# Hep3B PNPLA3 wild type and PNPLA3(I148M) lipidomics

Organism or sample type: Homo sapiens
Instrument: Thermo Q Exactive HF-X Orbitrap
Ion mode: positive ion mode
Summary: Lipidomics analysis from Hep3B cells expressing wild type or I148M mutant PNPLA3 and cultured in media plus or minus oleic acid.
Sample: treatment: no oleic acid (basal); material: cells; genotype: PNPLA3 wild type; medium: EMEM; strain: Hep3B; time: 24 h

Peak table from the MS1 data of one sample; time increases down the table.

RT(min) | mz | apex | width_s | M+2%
0.96 | 268.212 | 5.6e5 | 8 | -
0.96 | 267.157 | 5.1e5 | 8 | -
0.97 | 439.353 | 1.6e6 | 8 | -
0.97 | 315.178 | 1.6e6 | 7 | 22
0.97 | 309.227 | 1.2e6 | 8 | -
0.97 | 277.128 | 5.9e5 | 8 | -
0.97 | 310.222 | 5.5e5 | 8 | -
0.97 | 389.250 | 5.1e5 | 7 | -
0.99 | 207.159 | 1.3e6 | 8 | -
0.99 | 259.123 | 7.8e5 | 8 | -
0.99 | 446.217 | 7.3e5 | 8 | -
0.99 | 269.136 | 5.2e5 | 8 | -
1.00 | 261.110 | 5.6e6 | 7 | -
1.00 | 250.178 | 8.5e5 | 7 | -
1.00 | 447.201 | 5.6e5 | 9 | -
1.02 | 429.191 | 1.2e6 | 10 | -
1.02 | 224.186 | 8.1e5 | 9 | -
1.02 | 346.252 | 7.4e5 | 10 | -
1.02 | 306.290 | 7.2e5 | 11 | -
1.02 | 232.191 | 6.3e5 | 8 | -
1.04 | 322.186 | 8.3e5 | 7 | -
1.04 | 273.091 | 6.4e5 | 7 | -
1.04 | 476.245 | 6.4e5 | 14 | -
1.04 | 296.243 | 5.8e5 | 8 | -
1.05 | 504.276 | 9.9e5 | 12 | -
1.05 | 297.133 | 8.6e5 | 11 | -
1.05 | 459.219 | 6.4e5 | 12 | -
1.05 | 239.128 | 5.6e5 | 7 | -
1.07 | 228.196 | 2.3e6 | 9 | -
1.08 | 357.956 | 4.9e6 | 8 | 54
1.08 | 570.930 | 1.2e6 | 5 | 59
1.08 | 343.209 | 7.6e5 | 10 | -
1.08 | 366.285 | 5.6e5 | 8 | -
1.08 | 214.391 | 5.5e5 | 11 | -
1.10 | 474.285 | 6.1e6 | 10 | -
1.10 | 438.196 | 3.5e6 | 10 | -
1.10 | 544.363 | 2.0e6 | 10 | -
1.10 | 338.253 | 2.0e6 | 9 | -
1.10 | 473.264 | 1.5e6 | 10 | -
1.10 | 365.316 | 1.3e6 | 11 | -
1.10 | 846.442 | 1.2e6 | 9 | 18
1.10 | 490.269 | 7.7e5 | 9 | -
1.10 | 322.259 | 7.1e5 | 7 | -
1.10 | 295.117 | 6.4e5 | 9 | -
1.10 | 340.211 | 5.8e5 | 8 | -
1.12 | 488.299 | 4.4e6 | 9 | 4
1.12 | 514.316 | 2.4e6 | 11 | -
1.12 | 455.165 | 8.1e5 | 9 | -
1.12 | 415.178 | 7.2e5 | 10 | -
1.12 | 208.039 | 6.8e5 | 103 | -
1.12 | 260.222 | 5.2e5 | 9 | -
1.13 | 294.227 | 1.1e6 | 8 | -
1.15 | 417.217 | 4.7e6 | 10 | -
1.15 | 446.253 | 2.2e6 | 10 | -
1.15 | 299.183 | 1.3e6 | 9 | -
1.15 | 321.227 | 8.7e5 | 8 | -
1.15 | 397.201 | 5.9e5 | 10 | -
1.15 | 497.265 | 5.4e5 | 8 | -
1.16 | 281.138 | 5.6e6 | 10 | -
1.16 | 225.196 | 4.6e6 | 8 | -
1.16 | 454.170 | 2.9e6 | 9 | -
1.16 | 315.122 | 1.1e6 | 9 | -
1.16 | 515.319 | 9.2e5 | 10 | -
1.18 | 332.149 | 2.4e6 | 9 | -
1.18 | 475.289 | 1.7e6 | 11 | -
1.18 | 353.078 | 7.0e5 | 7 | -
1.19 | 274.274 | 4.0e6 | 282 | -
1.19 | 360.180 | 2.6e6 | 9 | -
1.21 | 331.249 | 1.1e6 | 10 | -
1.22 | 343.295 | 2.1e6 | 8 | -
1.22 | 240.232 | 8.4e5 | 7 | -
1.24 | 288.290 | 2.8e6 | 11 | -
1.28 | 313.321 | 4.6e6 | 11 | 2
1.28 | 272.258 | 7.7e5 | 10 | -
1.28 | 467.384 | 7.1e5 | 13 | -
1.37 | 250.159 | 1.7e6 | 5 | -
1.37 | 230.248 | 6.6e5 | 8 | -
1.38 | 785.651 | 1.0e6 | 5 | 17
1.38 | 289.237 | 5.4e5 | 6 | -
1.40 | 306.264 | 4.4e6 | 8 | 2
1.41 | 388.212 | 4.6e6 | 10 | -
1.41 | 366.139 | 1.9e6 | 10 | -
1.43 | 361.184 | 7.2e5 | 10 | -
1.43 | 344.157 | 5.7e5 | 10 | -
1.43 | 254.248 | 5.2e5 | 10 | -
1.48 | 360.180 | 3.3e6 | 10 | -
1.48 | 288.253 | 2.8e6 | 10 | -
1.48 | 343.154 | 2.4e6 | 10 | -
1.48 | 381.110 | 8.9e5 | 10 | 7
1.48 | 387.191 | 8.2e5 | 10 | -
1.48 | 430.348 | 6.5e5 | 16 | -
1.51 | 264.175 | 2.6e6 | 6 | -
1.53 | 542.324 | 9.7e5 | 8 | 7
1.53 | 310.180 | 5.4e5 | 10 | -
1.54 | 298.274 | 1.2e6 | 8 | -
1.54 | 280.263 | 1.2e6 | 6 | -
1.56 | 267.172 | 2.6e6 | 9 | -
1.56 | 312.230 | 5.1e5 | 9 | -
1.57 | 298.347 | 6.6e5 | 12 | -
1.60 | 385.274 | 9.4e5 | 7 | -
